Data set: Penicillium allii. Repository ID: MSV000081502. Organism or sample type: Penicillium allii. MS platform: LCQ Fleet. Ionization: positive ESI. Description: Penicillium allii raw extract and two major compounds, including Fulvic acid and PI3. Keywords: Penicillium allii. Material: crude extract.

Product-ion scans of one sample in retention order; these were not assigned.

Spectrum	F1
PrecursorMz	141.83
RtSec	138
97.86,"0.551"
113.80,"1.000"
131.81,"0.056"

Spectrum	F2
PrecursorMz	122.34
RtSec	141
59.76,"0.010"
78.85,"0.028"
80.85,"0.108"
88.89,"0.011"
89.96,"0.047"
94.01,"0.024"
94.90,"0.043"
101.92,"0.843"
103.86,"0.159"
104.81,"0.111"
107.09,"0.013"
110.11,"0.267"
110.74,"1.000"
121.99,"0.101"

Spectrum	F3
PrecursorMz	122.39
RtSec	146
78.94,"0.036"
80.84,"0.093"
89.20,"0.015"
89.94,"0.032"
93.96,"0.021"
94.94,"0.041"
100.91,"0.010"
101.92,"0.896"
103.97,"0.126"
104.90,"0.101"
110.03,"0.137"
110.74,"1.000"
118.81,"0.012"
122.03,"0.057"

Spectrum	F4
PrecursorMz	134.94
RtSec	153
72.83,"0.419"
88.91,"1.000"
116.93,"0.627"

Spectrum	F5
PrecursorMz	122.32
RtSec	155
58.79,"0.012"
59.85,"0.013"
78.84,"0.096"
80.79,"0.188"
89.87,"0.062"
94.00,"0.051"
94.96,"0.052"
101.92,"0.645"
103.93,"0.337"
104.94,"0.130"
108.43,"0.011"
109.30,"0.021"
110.62,"1.000"
111.99,"0.013"
118.58,"0.014"
119.33,"0.022"
121.98,"0.123"

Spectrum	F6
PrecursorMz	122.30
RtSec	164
58.66,"0.022"
59.85,"0.016"
78.89,"0.051"
80.82,"0.166"
88.87,"0.018"
89.99,"0.064"
93.95,"0.021"
94.89,"0.046"
101.90,"0.803"
103.88,"0.298"
104.95,"0.083"
110.59,"1.000"
118.74,"0.013"
121.93,"0.110"

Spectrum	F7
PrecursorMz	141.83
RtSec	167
97.81,"0.530"
113.77,"1.000"
131.79,"0.050"

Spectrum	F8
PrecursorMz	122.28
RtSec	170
58.84,"0.021"
59.83,"0.041"
78.82,"0.147"
80.84,"0.240"
81.93,"0.011"
87.96,"0.020"
88.95,"0.062"
89.93,"0.212"
93.83,"0.066"
94.90,"0.054"
101.81,"0.542"
103.88,"0.667"
104.83,"0.217"
107.09,"0.017"
109.94,"0.157"
110.67,"1.000"
111.93,"0.020"
112.95,"0.016"
118.81,"0.012"
119.47,"0.012"
121.96,"0.161"

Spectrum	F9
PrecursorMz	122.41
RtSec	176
58.83,"0.011"
78.85,"0.047"
80.79,"0.060"
88.91,"0.011"
89.91,"0.050"
93.92,"0.040"
94.89,"0.039"
101.85,"0.727"
103.95,"0.095"
104.94,"0.066"
109.88,"0.155"
110.64,"1.000"
111.71,"0.013"
119.46,"0.016"
122.14,"0.041"

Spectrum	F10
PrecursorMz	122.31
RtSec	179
58.74,"0.013"
59.83,"0.031"
78.92,"0.036"
80.83,"0.244"
87.91,"0.012"
88.82,"0.022"
89.96,"0.130"
93.76,"0.053"
94.94,"0.038"
100.79,"0.013"
101.90,"0.828"
103.92,"0.346"
104.88,"0.159"
106.99,"0.020"
109.87,"0.160"
110.62,"1.000"
111.45,"0.022"
119.73,"0.011"
122.00,"0.158"

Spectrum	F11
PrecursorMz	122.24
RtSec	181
58.92,"0.020"
59.78,"0.016"
78.93,"0.084"
80.82,"0.221"
89.15,"0.041"
89.98,"0.096"
93.01,"0.012"
93.91,"0.051"
94.90,"0.025"
101.93,"0.517"
103.90,"0.321"
104.95,"0.241"
105.70,"0.013"
110.60,"1.000"
111.92,"0.034"
119.51,"0.018"
121.94,"0.211"

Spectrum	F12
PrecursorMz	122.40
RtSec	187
78.89,"0.029"
80.74,"0.067"
88.97,"0.013"
89.94,"0.050"
93.76,"0.012"
94.93,"0.041"
101.83,"0.761"
103.97,"0.139"
104.98,"0.073"
110.02,"0.203"
110.72,"1.000"
119.39,"0.030"
122.08,"0.043"

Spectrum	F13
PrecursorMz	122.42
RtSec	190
78.86,"0.026"
80.82,"0.058"
89.88,"0.029"
94.90,"0.048"
101.94,"0.736"
103.88,"0.122"
104.94,"0.054"
109.91,"0.169"
110.71,"1.000"
119.43,"0.017"

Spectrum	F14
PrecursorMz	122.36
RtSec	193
78.91,"0.038"
80.06,"0.011"
80.80,"0.080"
89.91,"0.044"
93.89,"0.020"
94.94,"0.036"
101.92,"0.717"
103.94,"0.158"
104.87,"0.085"
109.91,"0.146"
110.63,"1.000"
119.47,"0.020"
122.02,"0.064"

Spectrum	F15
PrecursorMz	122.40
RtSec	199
59.86,"0.012"
78.90,"0.024"
80.84,"0.061"
89.95,"0.034"
94.03,"0.011"
94.91,"0.032"
101.80,"0.628"
103.98,"0.109"
104.87,"0.056"
110.55,"1.000"
119.13,"0.018"
122.10,"0.033"

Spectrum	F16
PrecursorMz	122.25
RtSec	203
58.69,"0.084"
59.80,"0.067"
77.88,"0.017"
78.81,"0.185"
80.82,"0.647"
87.94,"0.047"
88.90,"0.066"
89.90,"0.362"
91.08,"0.018"
93.28,"0.031"
93.92,"0.060"
94.92,"0.072"
101.86,"0.707"
102.93,"0.018"
103.88,"0.972"
104.94,"0.471"
106.94,"0.021"
109.98,"0.353"
110.70,"1.000"
111.98,"0.022"
119.10,"0.016"
122.01,"0.343"

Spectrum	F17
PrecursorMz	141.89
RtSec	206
97.86,"0.550"
113.86,"1.000"
131.84,"0.044"

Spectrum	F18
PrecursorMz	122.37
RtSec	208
59.90,"0.019"
78.93,"0.026"
80.76,"0.097"
89.96,"0.040"
93.80,"0.026"
94.95,"0.028"
101.80,"0.518"
103.85,"0.143"
104.96,"0.077"
109.36,"0.050"
110.61,"1.000"
119.30,"0.021"
122.00,"0.059"

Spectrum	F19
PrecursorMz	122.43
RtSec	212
78.89,"0.021"
80.82,"0.075"
88.98,"0.012"
89.94,"0.034"
93.98,"0.015"
94.94,"0.033"
101.82,"0.904"
103.90,"0.094"
104.89,"0.063"
108.57,"0.014"
110.00,"0.172"
110.75,"1.000"
111.89,"0.011"
116.32,"0.010"
119.48,"0.032"
122.06,"0.092"

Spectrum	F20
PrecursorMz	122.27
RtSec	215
58.83,"0.015"
59.79,"0.034"
78.86,"0.172"
80.78,"0.337"
87.93,"0.013"
88.95,"0.017"
89.94,"0.256"
93.71,"0.065"
94.81,"0.096"
101.85,"0.636"
103.98,"0.527"
104.85,"0.306"
106.98,"0.015"
109.98,"0.208"
110.70,"1.000"
114.25,"0.019"
116.63,"0.010"
118.98,"0.018"
122.01,"0.268"

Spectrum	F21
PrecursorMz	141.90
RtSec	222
97.84,"0.620"
113.84,"1.000"
131.87,"0.047"

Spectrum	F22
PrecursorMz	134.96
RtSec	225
58.93,"0.014"
72.86,"0.386"
88.84,"1.000"
117.00,"0.649"

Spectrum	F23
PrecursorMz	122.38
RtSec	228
78.89,"0.039"
80.85,"0.068"
89.87,"0.045"
93.91,"0.018"
94.88,"0.041"
101.89,"0.888"
103.97,"0.166"
104.85,"0.086"
109.84,"0.114"
110.69,"1.000"
122.05,"0.059"

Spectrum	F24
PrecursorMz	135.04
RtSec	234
58.85,"0.011"
72.81,"0.435"
88.91,"1.000"
116.99,"0.710"

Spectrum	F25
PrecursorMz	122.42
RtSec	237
59.83,"0.011"
78.92,"0.041"
80.81,"0.054"
89.96,"0.044"
93.91,"0.021"
94.89,"0.074"
101.90,"0.840"
103.95,"0.126"
104.91,"0.080"
108.81,"0.013"
109.93,"0.079"
110.68,"1.000"
119.33,"0.024"
122.10,"0.048"

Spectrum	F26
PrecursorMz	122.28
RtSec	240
59.03,"0.018"
59.88,"0.012"
75.88,"0.023"
77.95,"0.010"
78.93,"0.185"
80.87,"0.344"
85.98,"0.011"
87.94,"0.036"
89.86,"0.224"
90.83,"0.016"
93.99,"0.115"
95.07,"0.049"
101.87,"0.786"
103.97,"0.813"
104.90,"0.385"
105.84,"0.010"
109.79,"0.197"
110.62,"1.000"
111.88,"0.021"
114.45,"0.032"
122.00,"0.258"

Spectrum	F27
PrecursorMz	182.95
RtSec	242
104.92,"0.013"
112.98,"0.011"
122.97,"0.014"
141.82,"1.000"
154.07,"0.013"
154.98,"0.022"
159.81,"0.242"
164.97,"0.103"

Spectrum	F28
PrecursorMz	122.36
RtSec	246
78.77,"0.045"
80.79,"0.097"
89.99,"0.031"
93.83,"0.014"
94.89,"0.035"
101.11,"0.010"
101.86,"0.764"
104.00,"0.132"
104.83,"0.075"
109.08,"0.011"
110.09,"0.158"
110.70,"1.000"
119.14,"0.017"
121.99,"0.058"

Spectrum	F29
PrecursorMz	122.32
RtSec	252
78.77,"0.037"
80.79,"0.116"
89.92,"0.035"
93.05,"0.013"
93.89,"0.023"
94.90,"0.029"
101.92,"0.717"
103.91,"0.153"
104.84,"0.093"
110.63,"1.000"
119.16,"0.028"

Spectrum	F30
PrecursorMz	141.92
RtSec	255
97.84,"0.539"
113.83,"1.000"
131.83,"0.035"
